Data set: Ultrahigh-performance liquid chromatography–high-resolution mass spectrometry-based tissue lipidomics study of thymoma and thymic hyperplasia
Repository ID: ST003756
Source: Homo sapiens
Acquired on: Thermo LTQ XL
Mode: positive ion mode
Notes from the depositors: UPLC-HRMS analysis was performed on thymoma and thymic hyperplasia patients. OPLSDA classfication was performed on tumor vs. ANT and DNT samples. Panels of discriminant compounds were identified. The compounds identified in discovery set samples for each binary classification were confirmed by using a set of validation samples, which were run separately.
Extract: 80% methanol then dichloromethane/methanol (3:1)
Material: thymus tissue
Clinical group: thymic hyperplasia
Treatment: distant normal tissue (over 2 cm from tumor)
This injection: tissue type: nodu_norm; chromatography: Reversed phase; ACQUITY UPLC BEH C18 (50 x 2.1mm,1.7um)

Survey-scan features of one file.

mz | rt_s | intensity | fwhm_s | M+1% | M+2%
314.342 | 62 | 2.7e4 | 6 | 13 | -
377.211 | 62 | 2.3e4 | 5 | 16 | -
382.331 | 62 | 1.5e4 | 29 | - | -
530.211 | 62 | 9.5e3 | 9 | - | -
376.318 | 62 | 9.2e3 | 10 | - | -
306.300 | 62 | 7.9e3 | 8 | - | -
382.441 | 62 | 6.7e3 | 5 | - | -
384.323 | 62 | 5.4e3 | 29 | - | -
348.238 | 62 | 5.2e3 | 7 | - | -
152.071 | 62 | 4.7e3 | 25 | - | -
126.055 | 62 | 4.7e3 | 15 | - | -
378.358 | 62 | 4.6e3 | 7 | - | -
942.638 | 62 | 3.8e3 | 8 | 153 | -
384.373 | 62 | 3.7e3 | 11 | - | -
634.429 | 62 | 3.7e3 | 5 | - | -
617.597 | 63 | 3.4e4 | 9 | 41 | -
399.394 | 63 | 2.5e4 | 6 | - | -
270.280 | 63 | 1.4e4 | 6 | - | -
549.570 | 63 | 9.5e3 | 6 | - | -
540.446 | 63 | 9.5e3 | 7 | - | -
584.472 | 63 | 8.1e3 | 7 | 29 | -
876.587 | 63 | 7.6e3 | 7 | 97 | -
920.613 | 63 | 6.5e3 | 4 | 78 | -
356.316 | 63 | 6.1e3 | 36 | - | -
921.113 | 63 | 5.9e3 | 7 | 95 | -
157.134 | 63 | 4.5e3 | 26 | - | -
689.490 | 63 | 4.4e3 | 4 | 69 | -
733.516 | 63 | 4.0e3 | 5 | 74 | -
268.265 | 63 | 3.4e3 | 6 | - | -
370.368 | 63 | 2.7e3 | 7 | - | -
115.123 | 64 | 2.2e4 | 18 | - | -
496.419 | 64 | 1.3e4 | 8 | 29 | -
832.561 | 64 | 8.8e3 | 6 | 71 | -
294.279 | 64 | 8.1e3 | 8 | - | -
898.599 | 64 | 7.6e3 | 7 | 140 | -
667.476 | 64 | 5.9e3 | 5 | - | -
429.374 | 64 | 3.6e3 | 14 | - | -
270.301 | 64 | 3.3e3 | 7 | - | -
623.456 | 64 | 3.0e3 | 4 | - | -
113.107 | 65 | 3.0e4 | 23 | - | -
452.394 | 65 | 1.2e4 | 9 | - | -
340.393 | 65 | 1.1e4 | 13 | 28 | -
854.573 | 65 | 9.3e3 | 8 | 76 | -
270.308 | 65 | 8.8e3 | 9 | - | -
269.227 | 65 | 8.0e3 | 4 | - | -
184.181 | 65 | 3.5e3 | 10 | - | -
191.086 | 65 | 3.1e3 | 11 | - | -
186.149 | 65 | 3.0e3 | 14 | - | -
950.971 | 65 | 2.8e3 | 7 | - | -
653.654 | 66 | 1.5e4 | 8 | 46 | -
432.289 | 66 | 5.2e3 | 5 | - | -
411.393 | 66 | 3.7e3 | 8 | - | -
584.420 | 66 | 3.2e3 | 16 | - | -
346.906 | 66 | 2.6e3 | 13 | - | -
568.426 | 67 | 3.3e4 | 7 | 25 | -
511.518 | 67 | 2.0e4 | 4 | - | -
374.363 | 67 | 1.9e4 | 9 | 21 | -
273.290 | 67 | 1.7e4 | 5 | - | -
356.389 | 67 | 1.6e4 | 7 | - | -
810.547 | 67 | 7.9e3 | 9 | 92 | -
655.632 | 67 | 6.5e3 | 4 | - | -
163.148 | 67 | 6.2e3 | 10 | - | -
567.409 | 67 | 3.5e3 | 16 | - | -
230.248 | 67 | 3.0e3 | 28 | - | -
173.133 | 68 | 2.2e4 | 8 | - | -
227.212 | 68 | 1.9e4 | 7 | - | -
551.587 | 68 | 1.6e4 | 6 | 43 | -
408.367 | 68 | 1.1e4 | 10 | - | -
597.512 | 68 | 9.3e3 | 5 | 48 | -
209.154 | 68 | 8.2e3 | 13 | - | -
226.180 | 68 | 7.6e3 | 8 | - | -
846.674 | 68 | 6.6e3 | 5 | 52 | -
425.285 | 68 | 6.2e3 | 8 | - | -
788.536 | 68 | 5.7e3 | 14 | 130 | -
372.347 | 68 | 5.4e3 | 9 | - | -
639.559 | 68 | 5.0e3 | 8 | - | -
242.175 | 68 | 4.7e3 | 23 | - | -
453.398 | 68 | 4.1e3 | 7 | - | -
338.377 | 68 | 3.7e3 | 17 | - | -
370.331 | 68 | 3.5e3 | 12 | - | -
286.238 | 68 | 3.1e3 | 14 | - | -
603.542 | 68 | 2.7e3 | 4 | - | -
398.435 | 69 | 1.8e4 | 7 | 37 | -
935.738 | 69 | 1.5e4 | 5 | 66 | -
282.290 | 69 | 1.4e4 | 11 | - | -
813.498 | 69 | 1.3e4 | 9 | 44 | -
767.685 | 69 | 1.2e4 | 11 | 50 | -
320.235 | 69 | 1.2e4 | 8 | - | -
769.665 | 69 | 1.1e4 | 9 | 52 | -
200.169 | 69 | 1.1e4 | 15 | - | -
354.409 | 69 | 9.5e3 | 14 | - | -
563.597 | 69 | 8.5e3 | 5 | - | -
563.590 | 69 | 7.5e3 | 10 | - | -
410.245 | 69 | 7.0e3 | 12 | - | -
282.299 | 69 | 6.7e3 | 11 | - | -
524.369 | 69 | 5.1e3 | 11 | - | -
299.299 | 69 | 5.1e3 | 10 | - | -
272.223 | 69 | 4.8e3 | 11 | - | -
563.608 | 69 | 4.3e3 | 7 | - | -
299.297 | 69 | 4.2e3 | 7 | - | -
833.073 | 69 | 3.7e3 | 7 | - | -
406.320 | 69 | 3.0e3 | 8 | - | -
549.408 | 70 | 1.8e4 | 11 | 41 | -
631.525 | 70 | 1.7e4 | 6 | 40 | -
532.227 | 70 | 1.7e4 | 12 | 18 | -
723.159 | 70 | 1.3e4 | 6 | 113 | -
651.523 | 70 | 1.3e4 | 9 | - | -
282.296 | 70 | 1.1e4 | 8 | - | -
679.519 | 70 | 1.1e4 | 9 | 60 | -
785.503 | 70 | 9.8e3 | 9 | 40 | -
693.570 | 70 | 9.6e3 | 8 | 41 | -
863.795 | 70 | 8.9e3 | 6 | 117 | -
551.424 | 70 | 8.3e3 | 8 | 41 | -
282.263 | 70 | 8.3e3 | 11 | - | -
398.247 | 70 | 8.1e3 | 15 | - | -
707.623 | 70 | 7.8e3 | 7 | 53 | -
258.280 | 70 | 7.1e3 | 7 | - | -
429.391 | 70 | 7.1e3 | 12 | - | -
301.312 | 70 | 6.4e3 | 9 | - | -
621.618 | 70 | 6.4e3 | 11 | - | -
504.231 | 70 | 6.3e3 | 16 | - | -
771.643 | 70 | 5.9e3 | 7 | - | -
161.107 | 70 | 5.7e3 | 17 | - | -
452.291 | 70 | 4.7e3 | 11 | - | -
902.778 | 70 | 4.4e3 | 7 | - | -
282.317 | 70 | 4.2e3 | 8 | - | -
296.332 | 70 | 3.9e3 | 4 | - | -
574.419 | 70 | 3.7e3 | 5 | - | -
282.239 | 70 | 3.5e3 | 8 | - | -
368.316 | 70 | 3.2e3 | 9 | - | -
315.473 | 70 | 3.2e3 | 18 | - | -
434.218 | 70 | 3.0e3 | 10 | - | -
383.335 | 70 | 3.0e3 | 30 | - | -
484.232 | 70 | 2.9e3 | 12 | - | -
647.502 | 71 | 3.8e4 | 8 | 36 | -
386.326 | 71 | 2.8e4 | 10 | 17 | -
667.597 | 71 | 2.1e4 | 8 | 50 | -
928.773 | 71 | 1.5e4 | 7 | 45 | -
912.797 | 71 | 1.1e4 | 8 | 86 | -
367.234 | 71 | 1.1e4 | 8 | - | -
438.240 | 71 | 1.1e4 | 11 | - | -
352.394 | 71 | 1.1e4 | 8 | - | -
567.420 | 71 | 9.3e3 | 9 | - | -
564.526 | 71 | 8.9e3 | 6 | - | -
459.308 | 71 | 8.9e3 | 12 | - | -
288.287 | 71 | 8.8e3 | 7 | - | -
918.746 | 71 | 8.6e3 | 9 | 81 | -
338.332 | 71 | 7.4e3 | 13 | - | -
554.209 | 71 | 7.3e3 | 10 | - | -
338.327 | 71 | 6.4e3 | 27 | - | -
637.472 | 71 | 6.3e3 | 7 | - | -
800.670 | 71 | 6.0e3 | 12 | - | -
172.076 | 71 | 4.5e3 | 12 | - | -
406.338 | 71 | 4.3e3 | 10 | - | -
434.359 | 71 | 4.0e3 | 8 | - | -
404.312 | 71 | 3.8e3 | 18 | - | -
588.183 | 71 | 3.5e3 | 7 | - | -
236.168 | 71 | 3.4e3 | 11 | - | -
250.178 | 71 | 3.2e3 | 10 | - | -
424.282 | 72 | 2.5e4 | 10 | - | -
682.519 | 72 | 1.9e4 | 6 | 30 | -
384.360 | 72 | 1.2e4 | 19 | 32 | -
564.573 | 72 | 1.1e4 | 9 | - | -
200.171 | 72 | 1.0e4 | 5 | - | -
534.435 | 72 | 6.5e3 | 7 | - | -
750.493 | 72 | 6.3e3 | 4 | - | -
355.368 | 72 | 6.0e3 | 10 | - | -
140.890 | 72 | 5.8e3 | 9 | - | -
963.791 | 72 | 5.7e3 | 7 | - | -
482.323 | 72 | 5.3e3 | 6 | - | -
766.521 | 72 | 5.0e3 | 8 | 98 | -
472.215 | 72 | 4.6e3 | 9 | - | -
433.285 | 73 | 3.2e4 | 6 | 22 | -
563.533 | 73 | 2.8e4 | 9 | 46 | -
444.362 | 73 | 1.6e4 | 13 | - | -
190.105 | 73 | 8.7e3 | 9 | - | -
364.342 | 73 | 8.6e3 | 10 | - | -
665.618 | 73 | 6.1e3 | 10 | - | -
563.624 | 73 | 6.1e3 | 6 | - | -
283.290 | 73 | 6.0e3 | 10 | - | -
231.116 | 73 | 5.3e3 | 74 | - | -
769.677 | 73 | 5.1e3 | 6 | - | -
428.336 | 73 | 5.0e3 | 14 | - | -
1031.766 | 73 | 4.6e3 | 5 | - | -
430.310 | 73 | 4.4e3 | 15 | - | -
198.185 | 73 | 3.3e3 | 10 | - | -
272.259 | 73 | 3.0e3 | 16 | - | -
144.081 | 73 | 2.7e3 | 17 | - | -
793.188 | 73 | 2.7e3 | 9 | - | -
458.305 | 74 | 3.1e4 | 14 | - | -
620.616 | 74 | 2.7e4 | 12 | - | -
688.368 | 74 | 2.2e4 | 7 | 34 | -
339.345 | 74 | 1.7e4 | 33 | - | -
472.357 | 74 | 1.7e4 | 14 | 21 | -
227.164 | 74 | 9.3e3 | 15 | - | -
587.385 | 74 | 6.7e3 | 11 | - | -
283.275 | 74 | 6.5e3 | 11 | - | -
455.268 | 74 | 5.3e3 | 8 | - | -
282.303 | 74 | 4.8e3 | 9 | - | -
470.375 | 74 | 4.5e3 | 10 | - | -
